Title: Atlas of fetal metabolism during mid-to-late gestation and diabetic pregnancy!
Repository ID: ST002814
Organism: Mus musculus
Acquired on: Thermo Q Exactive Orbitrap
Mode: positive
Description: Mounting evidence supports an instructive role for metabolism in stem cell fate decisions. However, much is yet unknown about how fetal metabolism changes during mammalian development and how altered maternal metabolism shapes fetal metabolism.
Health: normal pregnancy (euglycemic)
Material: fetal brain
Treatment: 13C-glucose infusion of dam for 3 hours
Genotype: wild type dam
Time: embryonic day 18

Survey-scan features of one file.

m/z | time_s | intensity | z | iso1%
453.9019 | 1353 | 1.1e4 | - | -
100.0247 | 1353 | 6.4e3 | - | -
224.0754 | 1353 | 4.9e3 | - | -
84.0449 | 1353 | 4.9e3 | - | -
125.0194 | 1353 | 4.8e3 | - | -
97.9917 | 1357 | 4.9e4 | - | -
291.0679 | 1357 | 1.9e4 | - | -
304.9362 | 1357 | 1.0e4 | - | -
167.0465 | 1357 | 9.4e3 | - | -
220.9190 | 1357 | 6.3e3 | - | -
139.9820 | 1357 | 5.6e3 | - | -
137.9837 | 1360 | 4.8e4 | - | -
122.0064 | 1360 | 4.1e4 | - | -
120.9723 | 1360 | 3.7e4 | - | -
136.9497 | 1360 | 2.2e4 | - | -
197.0087 | 1360 | 1.9e4 | - | -
96.9577 | 1360 | 1.9e4 | - | -
239.9637 | 1360 | 1.5e4 | - | -
312.9995 | 1360 | 7.1e3 | - | -
284.9875 | 1360 | 6.4e3 | - | -
103.1233 | 1360 | 4.6e3 | - | -
162.9288 | 1363 | 4.1e4 | - | -
275.0904 | 1363 | 2.1e4 | - | -
274.0564 | 1363 | 1.8e4 | - | -
290.0339 | 1363 | 1.6e4 | - | -
163.0326 | 1363 | 1.5e4 | - | -
356.0050 | 1363 | 7.0e3 | - | -
257.1528 | 1367 | 6.8e4 | - | -
212.0865 | 1367 | 5.0e4 | - | -
212.1315 | 1367 | 3.6e4 | - | -
212.1364 | 1367 | 1.7e4 | - | -
126.0526 | 1367 | 1.0e4 | - | -
432.2371 | 1370 | 1.4e5 | 1 | 24
212.0637 | 1370 | 5.0e4 | - | -
351.9365 | 1370 | 4.3e4 | - | -
209.0686 | 1370 | 4.1e4 | - | -
339.2634 | 1370 | 3.5e4 | - | -
288.2527 | 1370 | 3.3e4 | - | -
256.0585 | 1370 | 3.2e4 | - | -
315.2523 | 1370 | 2.9e4 | - | -
374.9024 | 1370 | 2.4e4 | - | -
418.8922 | 1370 | 2.3e4 | - | -
293.2216 | 1370 | 2.2e4 | - | -
394.3519 | 1370 | 2.1e4 | - | -
171.1375 | 1370 | 1.8e4 | - | -
313.1895 | 1370 | 1.8e4 | - | -
350.3257 | 1370 | 1.7e4 | - | -
373.9442 | 1370 | 1.7e4 | - | -
460.2684 | 1370 | 1.5e4 | - | -
316.1873 | 1370 | 1.4e4 | - | -
212.0330 | 1370 | 1.3e4 | - | -
428.2746 | 1370 | 1.3e4 | - | -
482.4038 | 1370 | 1.1e4 | - | -
202.0683 | 1370 | 1.0e4 | - | -
399.2495 | 1370 | 1.0e4 | - | -
328.2013 | 1370 | 1.0e4 | - | -
166.9747 | 1370 | 1.0e4 | - | -
408.3675 | 1370 | 9.5e3 | - | -
424.3623 | 1370 | 9.5e3 | - | -
212.1225 | 1370 | 8.0e3 | - | -
149.0232 | 1373 | 1.6e5 | 1 | 10
290.2683 | 1373 | 1.5e5 | 1 | 17
278.2109 | 1373 | 1.1e5 | 1 | 16
415.2105 | 1373 | 9.2e4 | 1 | 27
212.1279 | 1373 | 7.8e4 | - | -
212.1768 | 1373 | 6.9e4 | - | -
212.0841 | 1373 | 5.9e4 | - | -
205.0857 | 1373 | 5.4e4 | - | -
295.2374 | 1373 | 5.3e4 | - | -
330.1691 | 1373 | 4.9e4 | 1 | 21
212.1053 | 1373 | 4.5e4 | - | -
284.1961 | 1373 | 4.1e4 | - | -
346.9811 | 1373 | 3.9e4 | - | -
258.2422 | 1373 | 3.8e4 | - | -
304.2475 | 1373 | 3.4e4 | - | -
447.9131 | 1373 | 3.2e4 | - | -
332.2786 | 1373 | 3.2e4 | - | -
318.2995 | 1373 | 3.1e4 | - | -
222.1485 | 1373 | 3.0e4 | - | -
267.2059 | 1373 | 2.8e4 | - | -
244.2266 | 1373 | 2.8e4 | - | -
430.8867 | 1373 | 2.5e4 | - | -
378.8997 | 1373 | 2.4e4 | - | -
432.8843 | 1373 | 2.3e4 | - | -
353.2654 | 1373 | 2.2e4 | - | -
445.9165 | 1373 | 2.0e4 | - | -
258.2058 | 1373 | 1.9e4 | - | -
216.1956 | 1373 | 1.9e4 | - | -
230.2109 | 1373 | 1.9e4 | - | -
297.1590 | 1373 | 1.8e4 | - | -
166.0861 | 1373 | 1.8e4 | - | -
246.1958 | 1373 | 1.8e4 | - | -
211.1691 | 1373 | 1.8e4 | - | -
161.0959 | 1373 | 1.7e4 | - | -
144.1382 | 1373 | 1.6e4 | - | -
177.1271 | 1373 | 1.6e4 | - | -
348.3097 | 1373 | 1.6e4 | - | -
294.2058 | 1373 | 1.6e4 | - | -
438.3779 | 1373 | 1.5e4 | - | -
428.8901 | 1373 | 1.5e4 | - | -
257.2215 | 1373 | 1.5e4 | - | -
316.2837 | 1373 | 1.5e4 | - | -
310.2005 | 1373 | 1.5e4 | - | -
226.1796 | 1373 | 1.4e4 | - | -
219.0986 | 1373 | 1.4e4 | - | -
306.2994 | 1373 | 1.4e4 | - | -
249.1848 | 1373 | 1.4e4 | - | -
255.2314 | 1373 | 1.3e4 | - | -
311.9443 | 1373 | 1.3e4 | - | -
315.1487 | 1373 | 1.2e4 | - | -
201.1847 | 1373 | 1.2e4 | - | -
242.1747 | 1373 | 1.2e4 | - | -
212.1113 | 1373 | 1.1e4 | - | -
240.1957 | 1373 | 1.1e4 | - | -
223.1687 | 1373 | 9.7e3 | - | -
256.9829 | 1373 | 9.6e3 | - | -
380.3359 | 1373 | 9.5e3 | - | -
268.1899 | 1373 | 9.3e3 | - | -
327.2271 | 1373 | 8.6e3 | - | -
188.1644 | 1373 | 8.5e3 | - | -
352.9707 | 1373 | 8.5e3 | - | -
450.0097 | 1373 | 8.2e3 | - | -
260.2213 | 1373 | 7.9e3 | - | -
438.8397 | 1373 | 7.3e3 | - | -
285.1802 | 1373 | 7.3e3 | - | -
238.1796 | 1377 | 8.8e4 | 1 | 16
117.0700 | 1377 | 8.3e4 | 1 | 13
224.2005 | 1377 | 5.1e4 | - | -
272.2579 | 1377 | 3.8e4 | - | -
212.1031 | 1377 | 3.3e4 | - | -
186.1850 | 1377 | 3.2e4 | - | -
231.1159 | 1377 | 3.2e4 | - | -
375.9365 | 1377 | 3.1e4 | - | -
423.2479 | 1377 | 2.1e4 | - | -
262.2372 | 1377 | 2.0e4 | - | -
212.0532 | 1377 | 1.8e4 | - | -
452.8799 | 1377 | 1.8e4 | - | -
198.1851 | 1377 | 1.7e4 | - | -
242.2471 | 1377 | 1.6e4 | - | -
91.0547 | 1377 | 1.5e4 | - | -
146.1174 | 1377 | 1.4e4 | - | -
680.4787 | 1377 | 1.4e4 | - | -
327.0771 | 1377 | 1.3e4 | - | -
184.1331 | 1377 | 1.1e4 | - | -
336.3253 | 1377 | 1.0e4 | - | -
397.2698 | 1377 | 9.9e3 | - | -
270.2786 | 1377 | 9.8e3 | - | -
299.2576 | 1377 | 9.8e3 | - | -
221.0167 | 1377 | 9.7e3 | - | -
236.1638 | 1377 | 9.6e3 | - | -
283.2625 | 1377 | 8.1e3 | - | -
270.2422 | 1377 | 8.1e3 | - | -
180.1380 | 1377 | 7.7e3 | - | -
158.1538 | 1380 | 7.7e4 | - | -
250.1797 | 1380 | 7.1e4 | 1 | 17
212.0594 | 1380 | 5.7e4 | - | -
228.2318 | 1380 | 5.5e4 | - | -
200.2007 | 1380 | 4.3e4 | - | -
210.1851 | 1380 | 4.3e4 | - | -
172.1693 | 1380 | 3.9e4 | - | -
405.1987 | 1380 | 3.3e4 | - | -
406.2214 | 1380 | 3.2e4 | - | -
225.1956 | 1380 | 2.3e4 | - | -
330.2168 | 1380 | 2.2e4 | - | -
370.2328 | 1380 | 2.1e4 | - | -
212.0810 | 1380 | 2.1e4 | - | -
200.1642 | 1380 | 2.1e4 | - | -
214.1798 | 1380 | 2.0e4 | - | -
214.2163 | 1380 | 2.0e4 | - | -
300.2889 | 1380 | 2.0e4 | - | -
234.1849 | 1380 | 1.8e4 | - | -
251.1750 | 1380 | 1.7e4 | - | -
241.0852 | 1380 | 1.7e4 | - | -
353.2060 | 1380 | 1.6e4 | - | -
91.0540 | 1380 | 1.5e4 | - | -
284.2941 | 1380 | 1.5e4 | - | -
165.1020 | 1380 | 1.4e4 | - | -
545.9980 | 1380 | 1.4e4 | - | -
222.1846 | 1380 | 1.3e4 | - | -
208.1693 | 1380 | 1.2e4 | - | -
286.2737 | 1380 | 1.2e4 | - | -
264.2065 | 1380 | 1.2e4 | - | -
265.1906 | 1380 | 1.1e4 | - | -
359.3147 | 1380 | 1.1e4 | - | -
253.1903 | 1380 | 9.8e3 | - | -
268.1032 | 1380 | 9.4e3 | - | -
119.0857 | 1380 | 9.3e3 | - | -
243.1372 | 1380 | 8.6e3 | - | -
388.2107 | 1380 | 8.5e3 | - | -
280.9831 | 1380 | 7.5e3 | - | -
149.0596 | 1380 | 7.2e3 | - | -
331.2011 | 1380 | 7.1e3 | - | -
237.1957 | 1383 | 1.8e5 | 1 | 15
249.1956 | 1383 | 1.2e5 | 1 | 16
256.2629 | 1383 | 8.4e4 | 1 | 21
383.2166 | 1383 | 7.7e4 | 1 | 24
338.3408 | 1383 | 6.1e4 | 1 | 26
212.0117 | 1383 | 5.8e4 | - | -
236.0732 | 1383 | 5.1e4 | - | -
220.1692 | 1383 | 3.7e4 | - | -
212.1743 | 1383 | 3.5e4 | - | -
381.2965 | 1383 | 3.5e4 | - | -
151.0864 | 1383 | 3.2e4 | - | -
376.3412 | 1383 | 2.9e4 | - | -
180.1016 | 1383 | 2.7e4 | - | -
181.1332 | 1383 | 2.3e4 | - | -
400.8866 | 1383 | 2.2e4 | - | -
370.9811 | 1383 | 2.2e4 | - | -
433.3559 | 1383 | 1.9e4 | - | -
162.1123 | 1383 | 1.6e4 | - | -
313.9824 | 1383 | 1.6e4 | - | -
162.0912 | 1383 | 1.6e4 | - | -
261.1590 | 1383 | 1.6e4 | - | -
230.1172 | 1383 | 1.5e4 | - | -
318.9381 | 1383 | 1.5e4 | - | -
174.1487 | 1383 | 1.5e4 | - | -
223.1801 | 1383 | 1.4e4 | - | -
335.1567 | 1383 | 1.3e4 | - | -
194.1539 | 1383 | 1.3e4 | - | -
154.1224 | 1383 | 1.3e4 | - | -
156.1382 | 1383 | 1.2e4 | - | -
219.0469 | 1383 | 1.2e4 | - | -
170.1538 | 1383 | 1.1e4 | - | -
95.0608 | 1383 | 1.1e4 | - | -
541.0424 | 1383 | 1.1e4 | - | -
179.1176 | 1383 | 1.0e4 | - | -
147.0802 | 1383 | 9.3e3 | - | -
179.1064 | 1383 | 8.3e3 | - | -
445.1638 | 1383 | 7.3e3 | - | -
191.1542 | 1383 | 7.3e3 | - | -
220.1328 | 1386 | 9.2e4 | 1 | 14
169.1333 | 1386 | 6.6e4 | - | -
188.9574 | 1386 | 4.4e4 | - | -
190.9571 | 1386 | 3.7e4 | - | -
236.2005 | 1386 | 2.1e4 | - | -
226.1220 | 1386 | 1.8e4 | - | -
250.9872 | 1386 | 1.4e4 | - | -
182.1173 | 1386 | 1.3e4 | - | -
245.2008 | 1386 | 1.3e4 | - | -
166.1225 | 1386 | 9.4e3 | - | -
122.0965 | 1386 | 9.1e3 | - | -
168.1381 | 1386 | 9.0e3 | - | -
250.1910 | 1386 | 8.9e3 | - | -
204.1381 | 1386 | 7.2e3 | - | -
261.1954 | 1386 | 6.8e3 | - | -
202.1225 | 1390 | 8.2e4 | - | -
158.0962 | 1390 | 5.2e4 | - | -
195.1854 | 1390 | 2.5e4 | - | -
391.9594 | 1390 | 2.2e4 | - | -
181.1696 | 1390 | 2.1e4 | - | -
132.0767 | 1390 | 1.9e4 | - | -
226.1587 | 1390 | 1.8e4 | - | -
139.1228 | 1390 | 1.5e4 | - | -
164.1068 | 1390 | 8.3e3 | - | -
313.3204 | 1390 | 8.3e3 | - | -
122.0601 | 1393 | 9.2e4 | 1 | 6
218.2110 | 1393 | 7.6e4 | 1 | 13
144.0806 | 1393 | 3.3e4 | - | -
198.0911 | 1393 | 1.5e4 | - | -
195.1128 | 1393 | 1.3e4 | - | -
219.1487 | 1393 | 1.1e4 | - | -
171.0884 | 1393 | 7.9e3 | - | -
212.0148 | 1397 | 2.7e4 | - | -
184.1693 | 1397 | 1.8e4 | - | -
198.1275 | 1397 | 7.9e3 | - | -
138.0660 | 1401 | 2.2e4 | - | -
180.0805 | 1401 | 9.8e3 | - | -
198.0549 | 1401 | 8.2e3 | - | -
147.0550 | 1401 | 5.3e3 | - | -
85.0513 | 1401 | 5.2e3 | - | -
308.0902 | 1404 | 1.4e4 | - | -
392.9587 | 1404 | 5.0e3 | - | -
136.1119 | 1408 | 1.4e4 | - | -
295.9719 | 1408 | 8.0e3 | - | -
171.1201 | 1408 | 5.9e3 | - | -
217.0816 | 1408 | 4.4e3 | - | -
147.0762 | 1411 | 2.2e4 | 1 | 17
180.9813 | 1411 | 1.1e4 | - | -
151.0322 | 1415 | 6.9e3 | - | -
298.3460 | 1415 | 6.3e3 | - | -
642.6014 | 1415 | 6.3e3 | - | -
167.1469 | 1415 | 4.1e3 | - | -
178.9859 | 1419 | 2.9e4 | - | -
184.0729 | 1419 | 9.2e3 | - | -
186.9522 | 1419 | 7.7e3 | - | -
169.0016 | 1419 | 7.1e3 | - | -
270.3147 | 1419 | 7.0e3 | - | -
171.1201 | 1419 | 5.6e3 | - | -
202.9631 | 1419 | 4.6e3 | - | -
500.8884 | 1419 | 4.1e3 | - | -
214.2524 | 1422 | 1.8e4 | - | -
242.2835 | 1426 | 2.3e4 | 1 | 18
181.9968 | 1426 | 7.5e3 | - | -
213.1954 | 1426 | 4.4e3 | - | -
536.1640 | 1426 | 3.9e3 | - | -
326.2064 | 1433 | 3.4e3 | - | -
210.0280 | 1437 | 6.8e3 | - | -
193.0016 | 1440 | 4.6e4 | - | -
196.0125 | 1440 | 8.7e3 | - | -
214.9832 | 1440 | 6.4e3 | - | -
300.9274 | 1440 | 5.3e3 | - | -
194.9970 | 1444 | 1.8e4 | - | -
207.0173 | 1444 | 6.3e3 | - | -
495.9332 | 1447 | 4.9e3 | - | -
244.2627 | 1447 | 4.8e3 | - | -
198.0078 | 1447 | 3.3e3 | - | -
194.1537 | 1451 | 4.8e3 | - | -
310.2002 | 1451 | 3.2e3 | - | -
215.2110 | 1455 | 3.5e3 | - | -
241.2157 | 1455 | 3.4e3 | - | -
239.2377 | 1462 | 3.9e3 | - | -
193.1431 | 1462 | 3.4e3 | - | -
199.0964 | 1466 | 3.9e3 | - | -
164.1068 | 1466 | 3.4e3 | - | -
347.1953 | 1466 | 3.2e3 | - | -
212.1740 | 1469 | 2.3e4 | - | -
245.2102 | 1469 | 3.8e3 | - | -
371.3144 | 1469 | 3.2e3 | - | -
310.2001 | 1473 | 4.0e3 | - | -
138.0912 | 1473 | 3.9e3 | - | -
468.3878 | 1477 | 4.2e3 | - | -
346.0306 | 1477 | 3.9e3 | - | -
243.1946 | 1477 | 3.8e3 | - | -
171.1200 | 1480 | 6.5e3 | - | -
239.1283 | 1480 | 5.5e3 | - | -
179.1064 | 1480 | 4.3e3 | - | -
209.1531 | 1480 | 3.9e3 | - | -
212.0580 | 1484 | 7.4e3 | - | -
408.3673 | 1484 | 4.0e3 | - | -
225.1839 | 1484 | 3.7e3 | - | -
159.0649 | 1484 | 3.1e3 | - | -
226.1219 | 1488 | 5.2e3 | - | -
231.1584 | 1488 | 4.3e3 | - | -
257.2213 | 1488 | 4.2e3 | - | -
344.0334 | 1488 | 3.8e3 | - | -
299.1593 | 1488 | 3.5e3 | - | -
258.2785 | 1491 | 5.5e3 | - | -
319.1654 | 1491 | 4.4e3 | - | -
242.1745 | 1491 | 4.2e3 | - | -
237.1851 | 1491 | 4.0e3 | - | -
306.2992 | 1491 | 3.8e3 | - | -
264.2525 | 1491 | 3.7e3 | - | -
205.1079 | 1491 | 3.4e3 | - | -
162.0911 | 1491 | 3.2e3 | - | -
196.1176 | 1495 | 3.6e3 | - | -
211.0963 | 1495 | 3.4e3 | - | -
285.1798 | 1498 | 4.5e3 | - | -
238.1990 | 1498 | 4.1e3 | - | -
224.0910 | 1498 | 3.5e3 | - | -
294.1326 | 1498 | 3.2e3 | - | -
324.1432 | 1502 | 4.6e3 | - | -
136.1119 | 1506 | 4.6e3 | - | -
137.0247 | 1506 | 3.6e3 | - | -
201.1482 | 1509 | 4.3e3 | - | -
380.3357 | 1513 | 3.8e3 | - | -
180.1128 | 1513 | 3.7e3 | - | -
230.2107 | 1513 | 3.6e3 | - | -
127.0752 | 1513 | 3.5e3 | - | -
230.2473 | 1517 | 6.2e4 | 1 | 15
304.2989 | 1517 | 1.3e4 | - | -
171.1046 | 1517 | 5.9e3 | - | -
217.0815 | 1517 | 4.0e3 | - | -
229.1262 | 1524 | 4.4e3 | - | -
167.0814 | 1524 | 3.9e3 | - | -
268.1897 | 1524 | 3.6e3 | - | -
287.2208 | 1524 | 3.5e3 | - | -
409.2433 | 1527 | 8.9e3 | - | -
139.0752 | 1527 | 4.7e3 | - | -
154.1223 | 1527 | 3.9e3 | - | -
422.1834 | 1527 | 3.8e3 | - | -
241.2159 | 1527 | 3.6e3 | - | -
171.0548 | 1531 | 9.4e3 | - | -
171.1201 | 1531 | 7.4e3 | - | -
536.1637 | 1531 | 4.1e3 | - | -
452.3932 | 1531 | 3.7e3 | - | -
152.0703 | 1531 | 3.6e3 | - | -
137.0960 | 1531 | 3.4e3 | - | -
141.1272 | 1531 | 3.2e3 | - | -
212.1768 | 1535 | 4.7e4 | - | -
212.0905 | 1535 | 4.2e4 | - | -
212.1158 | 1535 | 7.3e3 | - | -
254.1492 | 1535 | 4.3e3 | - | -
149.0596 | 1535 | 3.7e3 | - | -
239.2363 | 1538 | 5.3e3 | - | -
268.1535 | 1538 | 4.5e3 | - | -
331.1852 | 1538 | 4.3e3 | - | -
299.1594 | 1538 | 4.2e3 | - | -
212.1375 | 1542 | 1.1e4 | - | -
202.2161 | 1546 | 2.6e4 | - | -
228.2680 | 1546 | 8.7e3 | - | -
171.1201 | 1549 | 7.5e3 | - | -
212.0747 | 1549 | 6.2e3 | - | -
318.9379 | 1549 | 4.7e3 | - | -
215.1384 | 1549 | 4.1e3 | - | -
115.0948 | 1549 | 3.7e3 | - | -
194.1536 | 1552 | 5.3e3 | - | -
212.0631 | 1556 | 3.5e4 | - | -
212.0106 | 1556 | 3.5e4 | - | -
212.1304 | 1556 | 3.1e4 | - | -
171.1051 | 1556 | 7.3e3 | - | -
